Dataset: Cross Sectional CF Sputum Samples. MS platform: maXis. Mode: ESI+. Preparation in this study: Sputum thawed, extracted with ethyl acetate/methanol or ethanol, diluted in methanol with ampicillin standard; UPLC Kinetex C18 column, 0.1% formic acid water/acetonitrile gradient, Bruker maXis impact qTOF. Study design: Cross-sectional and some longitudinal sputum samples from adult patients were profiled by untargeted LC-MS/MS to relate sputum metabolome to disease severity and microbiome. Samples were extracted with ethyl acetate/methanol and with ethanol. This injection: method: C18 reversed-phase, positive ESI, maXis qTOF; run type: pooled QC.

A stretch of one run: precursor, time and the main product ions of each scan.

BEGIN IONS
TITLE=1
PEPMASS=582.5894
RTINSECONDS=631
111.9525 128
133.0882 126
216.9207 164
249.0753 139
281.2904 222
282.2771 999
283.2836 171
299.3023 265
300.3094 247
537.5367 148
END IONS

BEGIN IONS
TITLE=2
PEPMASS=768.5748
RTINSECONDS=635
146.9835 101
184.0725 999
185.0798 107
315.1921 69
485.0034 72
627.5356 130
755.5583 89
766.5677 78
768.5648 109
768.5843 70
END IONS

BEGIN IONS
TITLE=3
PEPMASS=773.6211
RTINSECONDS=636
146.9790 143
164.0063 134
184.0729 999
185.0771 178
353.9779 126
359.0300 157
385.2802 190
423.9605 135
731.4906 213
733.5023 143
END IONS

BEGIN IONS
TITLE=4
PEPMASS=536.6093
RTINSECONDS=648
108.0560 87
212.1982 75
213.0931 75
281.2929 214
282.2787 999
283.2823 204
299.3024 121
311.3146 72
350.1768 94
536.6144 460
END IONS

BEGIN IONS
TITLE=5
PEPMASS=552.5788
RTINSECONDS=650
210.0456 144
254.9224 126
260.1158 115
268.2982 119
293.0526 113
295.2687 144
420.4135 119
483.7940 148
550.6249 999
550.6964 146
END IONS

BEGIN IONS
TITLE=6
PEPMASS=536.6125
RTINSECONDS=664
158.9680 99
277.9106 119
281.2986 133
282.2815 589
283.1647 106
283.2763 159
299.3059 219
405.2137 104
451.4320 102
536.6116 999
END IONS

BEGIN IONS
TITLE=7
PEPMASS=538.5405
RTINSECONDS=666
202.8747 154
236.0462 161
281.2921 159
282.2822 480
283.2867 192
299.3050 369
403.0357 166
492.5415 232
534.7845 187
536.6107 999
END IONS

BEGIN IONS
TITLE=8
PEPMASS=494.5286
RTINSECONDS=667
104.0134 97
140.0799 100
184.8871 206
224.1745 123
242.8468 109
270.2780 110
271.2855 106
282.3144 101
445.8938 104
494.5280 999
END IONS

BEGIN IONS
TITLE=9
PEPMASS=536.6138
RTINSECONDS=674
226.9491 136
282.2790 911
282.9375 138
283.2805 206
284.2953 186
290.9992 154
299.2971 206
340.1730 136
492.5429 142
536.6144 999
END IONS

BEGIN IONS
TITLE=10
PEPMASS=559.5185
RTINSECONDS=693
80.9480 271
90.9753 145
158.9604 126
169.0017 169
276.0379 130
279.9889 137
311.2942 160
318.1499 137
446.2432 147
559.5153 999
END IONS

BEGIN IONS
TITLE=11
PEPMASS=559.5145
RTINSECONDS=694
105.0052 138
111.0942 172
130.9657 134
195.9744 149
216.9189 140
218.9216 227
226.9494 254
284.9467 143
312.0942 140
559.5178 999
END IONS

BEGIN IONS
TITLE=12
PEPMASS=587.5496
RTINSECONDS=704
90.9783 167
140.9050 111
158.9615 167
171.9973 118
185.8946 128
216.0005 114
216.9218 232
218.9283 176
460.3327 197
587.5482 999
END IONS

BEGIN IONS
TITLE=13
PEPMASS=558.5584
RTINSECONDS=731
65.0150 244
89.0612 203
158.9621 244
162.0494 290
168.0372 235
174.8739 226
206.8926 253
216.9215 363
226.9518 288
558.5575 999
END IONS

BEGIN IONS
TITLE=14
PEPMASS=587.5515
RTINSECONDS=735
87.9767 111
122.0198 116
130.9728 123
175.0375 118
176.0661 138
216.9253 152
226.9537 149
266.8516 114
290.0775 121
587.5516 999
END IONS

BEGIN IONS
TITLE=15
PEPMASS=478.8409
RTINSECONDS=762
128.0721 294
147.0151 314
150.0654 381
216.9236 999
218.9213 309
226.9442 521
242.9305 348
283.0905 323
307.9776 280
423.1299 275
END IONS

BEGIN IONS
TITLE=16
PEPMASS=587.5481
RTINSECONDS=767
146.9765 179
158.9660 158
206.9520 158
216.9234 373
226.9530 246
277.1085 153
294.9418 181
361.8150 162
403.9608 158
587.5484 999
END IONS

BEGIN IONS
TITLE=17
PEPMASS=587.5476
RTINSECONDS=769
132.9890 121
135.0001 167
148.9351 160
176.0616 189
216.9341 121
233.0500 125
254.8312 129
286.9803 129
544.8104 121
587.5515 999
END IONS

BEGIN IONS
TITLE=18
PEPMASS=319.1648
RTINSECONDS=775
90.0318 136
212.1052 133
213.1096 394
214.1105 193
221.0805 136
237.1142 240
278.1407 235
293.1382 143
302.1406 136
319.1634 999
END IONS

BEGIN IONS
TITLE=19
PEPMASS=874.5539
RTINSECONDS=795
146.9825 223
184.0693 181
313.2732 137
747.4911 306
748.5061 176
806.5668 999
807.5708 251
808.5853 474
809.5756 169
813.5822 147
END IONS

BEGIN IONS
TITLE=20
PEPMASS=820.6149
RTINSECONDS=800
104.1086 135
138.0638 133
179.9736 121
184.0731 999
184.1058 146
186.0799 119
276.1231 125
366.7625 153
464.3492 116
820.6208 116
END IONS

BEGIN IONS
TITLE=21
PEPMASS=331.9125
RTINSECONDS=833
105.0316 293
106.0382 120
147.9443 148
149.0607 999
150.0610 183
180.1495 116
208.8866 112
250.8418 122
279.9547 137
314.8916 122
END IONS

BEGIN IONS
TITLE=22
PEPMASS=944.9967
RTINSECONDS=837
80.9496 999
135.0045 791
176.0613 960
541.1036 817
648.7060 662
697.5873 701
721.5693 713
722.6857 662
827.7781 882
911.6345 727
END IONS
